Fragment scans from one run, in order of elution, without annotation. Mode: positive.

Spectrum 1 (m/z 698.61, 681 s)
(226.95 100)
(294.94 14)
(311.29 14)
(358.16 12)
(362.93 28)
(430.91 60)
(558.86 15)
(566.89 27)
(698.48 50)
(698.99 48)

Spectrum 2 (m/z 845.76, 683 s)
(261.07 16)
(279.09 16)
(297.10 17)
(430.91 14)
(733.48 24)
(785.60 13)
(842.66 24)
(843.59 14)
(843.65 14)
(845.61 100)

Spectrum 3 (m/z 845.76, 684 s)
(158.96 11)
(226.95 31)
(279.09 14)
(430.92 16)
(733.49 12)
(785.59 11)
(842.65 17)
(843.65 18)
(844.09 13)
(845.61 100)

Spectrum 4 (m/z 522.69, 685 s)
(184.89 1)
(226.95 1)
(270.31 2)
(320.87 1)
(519.57 1)
(520.58 2)
(522.36 1)
(522.51 1)
(522.60 100)
(522.85 1)

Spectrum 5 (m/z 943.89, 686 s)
(226.95 60)
(374.17 11)
(486.78 11)
(574.26 12)
(831.59 24)
(940.63 13)
(940.71 12)
(941.56 10)
(941.69 12)
(943.72 100)

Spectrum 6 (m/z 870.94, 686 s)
(158.96 25)
(226.95 100)
(352.89 15)
(362.93 12)
(430.91 36)
(498.89 15)
(566.89 27)
(634.88 24)
(702.86 13)
(797.53 12)

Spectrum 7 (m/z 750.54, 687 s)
(226.95 31)
(693.35 12)
(709.38 100)
(710.38 40)
(711.38 52)
(712.39 20)
(713.38 9)
(746.84 7)
(748.59 7)
(750.51 9)

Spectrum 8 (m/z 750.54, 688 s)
(158.96 14)
(226.95 18)
(362.91 13)
(430.92 8)
(709.38 100)
(710.38 46)
(711.38 51)
(712.38 25)
(713.38 9)
(748.59 11)

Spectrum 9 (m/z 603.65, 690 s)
(158.96 8)
(226.95 8)
(227.95 4)
(336.92 4)
(354.39 4)
(369.31 4)
(430.91 8)
(453.38 4)
(512.75 4)
(603.54 100)

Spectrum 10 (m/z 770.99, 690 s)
(137.14 8)
(158.96 22)
(226.95 100)
(362.92 31)
(375.04 8)
(430.91 30)
(498.90 26)
(566.89 22)
(634.88 13)
(768.58 9)

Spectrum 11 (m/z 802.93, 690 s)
(158.96 27)
(170.17 12)
(226.95 100)
(362.93 27)
(388.86 11)
(430.91 37)
(498.90 34)
(566.89 13)
(624.24 13)
(634.87 13)

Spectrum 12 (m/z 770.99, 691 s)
(158.96 16)
(226.95 100)
(294.95 9)
(362.92 27)
(430.91 18)
(473.06 11)
(498.90 27)
(500.92 11)
(566.90 19)
(634.88 11)

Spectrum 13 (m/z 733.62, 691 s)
(158.96 32)
(200.95 17)
(226.95 100)
(294.93 18)
(297.95 14)
(362.92 35)
(363.94 22)
(430.91 54)
(621.35 21)
(733.49 26)

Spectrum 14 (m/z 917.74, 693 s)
(158.97 20)
(226.95 37)
(551.26 82)
(552.27 87)
(553.27 43)
(579.27 24)
(639.28 32)
(640.29 21)
(830.57 21)
(917.58 100)

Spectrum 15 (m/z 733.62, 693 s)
(158.96 30)
(226.95 73)
(279.09 26)
(362.93 29)
(430.92 48)
(561.34 23)
(698.50 23)
(698.97 19)
(733.49 100)
(733.84 20)

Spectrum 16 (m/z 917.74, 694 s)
(226.95 40)
(362.93 16)
(551.27 59)
(552.27 49)
(579.27 19)
(607.26 17)
(639.28 16)
(830.58 24)
(846.62 16)
(917.58 100)

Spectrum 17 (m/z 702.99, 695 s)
(158.96 43)
(226.95 100)
(362.93 94)
(430.91 97)
(431.92 23)
(498.90 41)
(566.89 35)
(591.39 27)
(699.49 26)
(700.48 16)

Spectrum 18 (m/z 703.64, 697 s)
(158.96 13)
(226.95 58)
(294.94 11)
(362.93 30)
(430.92 52)
(479.26 13)
(498.90 16)
(566.89 19)
(591.38 14)
(703.51 100)

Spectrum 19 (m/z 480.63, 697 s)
(200.95 10)
(215.06 8)
(226.95 14)
(242.29 9)
(256.30 10)
(258.28 9)
(345.81 9)
(454.78 9)
(480.55 100)
(480.73 11)

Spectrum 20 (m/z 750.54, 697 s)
(226.95 16)
(362.93 15)
(693.35 12)
(709.38 100)
(710.39 45)
(711.39 41)
(712.38 28)
(747.57 23)
(748.55 17)
(748.58 18)

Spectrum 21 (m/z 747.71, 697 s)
(226.95 33)
(378.91 10)
(635.26 12)
(709.38 100)
(710.39 43)
(711.38 39)
(744.55 10)
(744.84 13)
(745.55 23)
(747.57 82)

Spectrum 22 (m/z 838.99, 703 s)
(158.96 16)
(226.95 100)
(294.94 12)
(362.92 22)
(430.91 22)
(498.90 19)
(566.89 25)
(634.87 28)
(702.86 20)
(770.85 12)

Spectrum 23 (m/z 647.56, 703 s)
(121.02 6)
(158.96 9)
(211.05 7)
(362.94 8)
(423.19 9)
(535.32 24)
(536.32 13)
(645.50 7)
(647.33 6)
(647.44 100)

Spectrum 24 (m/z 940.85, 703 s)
(158.96 43)
(200.96 37)
(226.95 100)
(302.15 25)
(362.92 76)
(430.92 38)
(498.90 29)
(634.88 43)
(940.56 26)
(940.68 82)

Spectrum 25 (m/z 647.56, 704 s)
(158.96 9)
(226.95 10)
(388.87 6)
(406.20 7)
(423.19 9)
(430.91 6)
(511.89 6)
(535.32 23)
(536.33 12)
(647.44 100)

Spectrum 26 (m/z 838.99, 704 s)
(158.96 36)
(226.95 100)
(294.94 14)
(362.92 22)
(430.91 27)
(498.91 16)
(566.89 49)
(567.89 16)
(634.88 14)
(702.86 28)

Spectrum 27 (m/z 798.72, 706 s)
(158.96 18)
(226.95 100)
(254.49 12)
(362.92 27)
(430.92 15)
(498.90 15)
(531.85 14)
(574.35 16)
(686.46 24)
(798.59 35)

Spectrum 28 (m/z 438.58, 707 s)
(139.03 4)
(186.18 4)
(186.23 4)
(243.29 4)
(268.29 5)
(295.09 5)
(302.98 5)
(371.16 11)
(436.48 5)
(438.50 100)

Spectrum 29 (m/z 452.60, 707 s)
(215.26 7)
(242.29 8)
(243.29 7)
(259.02 7)
(261.02 7)
(309.99 7)
(317.94 7)
(410.93 7)
(452.52 100)
(452.81 8)

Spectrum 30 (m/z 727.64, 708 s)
(158.96 21)
(181.61 11)
(226.95 17)
(248.13 13)
(453.90 12)
(685.44 59)
(686.44 33)
(725.57 11)
(727.50 100)
(728.01 38)

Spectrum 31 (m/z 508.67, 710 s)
(256.27 4)
(284.30 4)
(305.00 4)
(422.98 4)
(442.88 4)
(471.78 4)
(506.56 5)
(508.38 5)
(508.55 100)
(508.58 74)

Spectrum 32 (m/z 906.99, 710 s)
(158.96 30)
(226.95 100)
(227.96 14)
(362.92 32)
(430.92 31)
(498.90 14)
(631.25 19)
(634.87 35)
(770.86 25)
(838.84 23)

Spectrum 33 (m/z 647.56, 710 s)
(213.07 17)
(226.95 13)
(353.36 11)
(477.31 13)
(496.55 11)
(535.32 22)
(536.35 12)
(590.44 12)
(647.44 100)
(647.59 16)

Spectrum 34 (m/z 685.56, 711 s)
(158.96 3)
(226.95 8)
(236.13 2)
(482.98 2)
(565.40 2)
(619.42 2)
(646.28 2)
(667.47 2)
(685.44 100)
(685.52 3)

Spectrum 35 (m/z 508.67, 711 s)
(256.26 18)
(277.14 5)
(284.30 9)
(359.73 6)
(413.20 6)
(441.69 6)
(490.54 6)
(506.27 5)
(508.55 86)
(508.58 100)

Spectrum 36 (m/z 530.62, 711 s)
(158.96 22)
(174.95 7)
(226.95 33)
(230.93 7)
(352.81 7)
(362.93 7)
(484.38 8)
(495.83 8)
(530.37 9)
(530.53 100)

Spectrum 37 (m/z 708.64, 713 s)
(439.20 26)
(495.26 82)
(496.27 31)
(551.33 59)
(552.33 24)
(607.39 19)
(608.39 17)
(663.45 85)
(664.46 45)
(708.51 100)

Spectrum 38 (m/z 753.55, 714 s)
(158.97 12)
(226.95 24)
(685.43 100)
(685.53 16)
(686.44 60)
(687.44 15)
(709.38 49)
(710.38 27)
(711.38 21)
(712.39 17)

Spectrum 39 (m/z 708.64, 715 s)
(439.20 25)
(495.27 100)
(496.26 42)
(551.33 66)
(552.33 20)
(607.39 24)
(608.39 13)
(663.45 88)
(664.46 35)
(708.51 93)

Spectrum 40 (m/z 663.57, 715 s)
(158.96 22)
(226.95 18)
(362.93 18)
(439.20 47)
(440.20 37)
(495.26 100)
(496.26 20)
(551.33 27)
(607.39 35)
(663.45 80)

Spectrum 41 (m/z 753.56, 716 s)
(226.95 7)
(685.44 100)
(686.44 40)
(687.46 9)
(709.38 17)
(710.38 22)
(711.38 17)
(712.38 7)
(750.50 8)
(753.43 8)

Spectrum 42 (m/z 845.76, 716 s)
(226.95 26)
(233.08 16)
(261.07 17)
(279.08 34)
(280.09 16)
(297.09 31)
(673.48 13)
(685.43 15)
(785.59 19)
(845.61 100)

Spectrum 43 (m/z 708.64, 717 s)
(439.20 23)
(495.26 100)
(496.27 40)
(551.33 48)
(552.33 21)
(607.39 16)
(608.39 13)
(663.45 55)
(664.46 36)
(708.51 72)

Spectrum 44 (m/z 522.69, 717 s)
(146.11 1)
(184.88 2)
(226.95 2)
(227.86 2)
(252.88 1)
(270.31 4)
(349.27 1)
(452.39 1)
(480.51 2)
(522.60 100)

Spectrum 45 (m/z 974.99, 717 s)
(158.96 33)
(226.95 100)
(313.24 19)
(362.92 36)
(430.91 20)
(498.90 17)
(566.87 17)
(702.86 38)
(770.85 29)
(838.85 18)

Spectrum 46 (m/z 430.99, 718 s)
(73.36 6)
(109.16 5)
(134.93 5)
(158.96 24)
(181.00 5)
(226.95 100)
(227.95 12)
(239.17 5)
(311.30 5)
(362.94 6)

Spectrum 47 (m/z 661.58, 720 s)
(207.06 12)
(225.07 15)
(226.95 9)
(419.20 9)
(439.20 17)
(495.27 23)
(549.34 24)
(551.33 10)
(607.39 11)
(661.46 100)

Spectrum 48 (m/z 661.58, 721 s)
(225.07 10)
(377.20 12)
(430.92 6)
(437.21 7)
(439.21 10)
(495.26 12)
(496.27 7)
(549.34 13)
(550.35 7)
(661.46 100)

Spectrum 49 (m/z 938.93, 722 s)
(216.92 15)
(226.95 100)
(362.93 36)
(430.91 37)
(498.90 16)
(634.88 24)
(702.88 14)
(762.82 14)
(880.65 14)
(906.83 14)

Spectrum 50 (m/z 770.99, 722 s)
(158.96 48)
(226.95 100)
(227.95 11)
(362.93 17)
(430.91 34)
(498.90 45)
(566.89 25)
(634.88 17)
(702.86 14)
(770.86 10)

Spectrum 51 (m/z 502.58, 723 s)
(142.16 11)
(191.10 8)
(226.95 31)
(227.95 14)
(362.92 16)
(388.85 8)
(500.33 9)
(500.52 13)
(502.43 8)
(502.49 100)

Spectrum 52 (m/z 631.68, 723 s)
(158.96 15)
(226.95 42)
(294.93 9)
(362.92 44)
(363.93 15)
(430.91 48)
(498.90 17)
(536.56 10)
(631.44 10)
(631.57 100)

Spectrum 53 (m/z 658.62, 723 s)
(179.07 28)
(207.06 39)
(225.08 100)
(377.19 43)
(489.32 55)
(490.32 23)
(549.34 36)
(601.44 70)
(656.49 29)
(658.50 72)

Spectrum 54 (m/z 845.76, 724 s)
(226.95 15)
(251.09 15)
(279.08 44)
(297.10 26)
(346.16 20)
(785.59 21)
(786.60 13)
(842.58 36)
(843.58 21)
(845.61 100)

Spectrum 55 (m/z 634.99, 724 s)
(158.96 56)
(226.95 100)
(362.93 73)
(430.91 52)
(498.91 17)
(554.39 8)
(568.90 9)
(631.57 59)
(632.58 55)
(633.41 14)

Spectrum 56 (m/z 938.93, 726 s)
(158.96 25)
(226.95 100)
(300.17 17)
(362.93 23)
(437.89 16)
(566.89 25)
(634.88 30)
(637.83 17)
(770.85 29)
(831.59 27)

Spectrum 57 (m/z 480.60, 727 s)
(158.96 3)
(228.23 6)
(229.51 2)
(256.26 5)
(257.26 2)
(285.29 2)
(295.95 2)
(417.25 2)
(478.53 3)
(480.51 100)

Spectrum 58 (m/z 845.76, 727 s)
(226.95 40)
(233.08 18)
(254.15 21)
(279.08 54)
(297.09 28)
(318.16 17)
(346.17 18)
(347.16 22)
(843.57 34)
(845.60 100)

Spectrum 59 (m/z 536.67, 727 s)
(213.24 10)
(226.95 17)
(252.62 9)
(254.28 15)
(281.13 9)
(284.29 16)
(492.55 15)
(493.55 9)
(536.58 100)
(536.66 9)

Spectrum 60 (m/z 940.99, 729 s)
(226.95 94)
(243.94 18)
(362.92 100)
(430.91 50)
(498.90 48)
(563.36 18)
(566.88 18)
(770.85 24)
(940.69 45)
(940.90 24)

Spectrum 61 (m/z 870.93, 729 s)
(158.96 18)
(226.95 100)
(228.95 12)
(362.93 15)
(430.91 34)
(566.89 25)
(607.25 13)
(634.88 29)
(702.86 10)
(817.78 9)

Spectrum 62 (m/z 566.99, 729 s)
(158.96 34)
(226.95 100)
(227.95 10)
(294.94 29)
(362.93 47)
(430.91 49)
(564.60 11)
(565.48 7)
(566.63 8)
(566.88 7)

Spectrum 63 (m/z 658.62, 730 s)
(207.06 24)
(225.07 62)
(226.95 25)
(252.88 14)
(312.33 14)
(437.21 18)
(489.32 29)
(546.39 15)
(550.34 12)
(658.50 100)

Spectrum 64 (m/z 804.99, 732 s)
(146.12 54)
(158.96 35)
(226.95 100)
(294.94 22)
(362.93 22)
(430.91 28)
(498.90 40)
(566.88 21)
(567.89 15)
(801.66 15)

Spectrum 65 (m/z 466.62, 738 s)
(135.05 2)
(158.96 4)
(183.98 2)
(226.95 5)
(294.93 4)
(296.33 3)
(298.89 2)
(464.52 4)
(466.39 3)
(466.53 100)

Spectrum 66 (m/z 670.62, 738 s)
(158.96 25)
(226.95 41)
(283.25 13)
(362.93 23)
(430.91 14)
(446.25 17)
(498.89 13)
(558.37 31)
(566.89 18)
(670.50 100)

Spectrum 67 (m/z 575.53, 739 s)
(226.95 6)
(336.93 3)
(343.15 3)
(362.92 4)
(463.30 7)
(492.56 3)
(572.58 4)
(573.40 5)
(575.43 100)
(575.54 4)

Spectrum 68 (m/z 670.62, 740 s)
(158.96 19)
(226.95 34)
(362.92 18)
(430.91 9)
(446.25 14)
(558.38 38)
(559.38 18)
(667.48 8)
(668.62 10)
(670.50 100)

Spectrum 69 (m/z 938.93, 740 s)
(226.95 100)
(239.55 10)
(294.94 14)
(362.92 16)
(430.91 15)
(634.87 15)
(635.88 10)
(666.82 9)
(799.84 10)
(934.67 11)

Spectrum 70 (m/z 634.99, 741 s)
(158.96 19)
(226.95 100)
(228.95 14)
(294.94 22)
(362.92 66)
(430.91 61)
(498.90 14)
(631.58 36)
(632.58 41)
(633.41 19)

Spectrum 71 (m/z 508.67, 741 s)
(246.82 5)
(257.28 5)
(334.82 5)
(349.17 5)
(441.14 6)
(466.50 7)
(489.83 7)
(505.52 11)
(506.56 6)
(508.58 100)

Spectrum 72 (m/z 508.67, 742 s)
(126.50 4)
(258.28 4)
(280.26 5)
(289.79 4)
(466.50 4)
(490.54 5)
(492.56 5)
(506.56 10)
(508.58 100)
(508.67 4)

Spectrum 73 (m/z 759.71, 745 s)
(226.95 6)
(535.32 5)
(536.32 4)
(556.86 4)
(647.45 18)
(648.45 6)
(756.53 15)
(757.03 15)
(757.53 16)
(759.57 100)

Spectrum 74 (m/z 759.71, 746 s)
(216.92 2)
(226.95 4)
(535.32 7)
(647.45 16)
(648.46 5)
(649.45 3)
(756.53 8)
(757.03 7)
(757.54 4)
(759.58 100)

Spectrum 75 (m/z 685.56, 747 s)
(226.95 9)
(235.19 4)
(430.93 4)
(434.89 5)
(485.11 4)
(576.45 5)
(620.41 5)
(683.45 5)
(685.44 100)
(685.55 5)

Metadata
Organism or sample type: Cyanobacteria
Instrument: maXis
Preparation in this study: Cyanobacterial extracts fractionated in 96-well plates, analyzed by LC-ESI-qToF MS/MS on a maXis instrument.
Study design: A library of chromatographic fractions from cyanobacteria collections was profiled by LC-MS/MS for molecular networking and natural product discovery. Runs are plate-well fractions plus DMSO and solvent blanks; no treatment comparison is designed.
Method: LC-ESI-qToF MS/MS, maXis
Data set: Cyanobacteria
MassIVE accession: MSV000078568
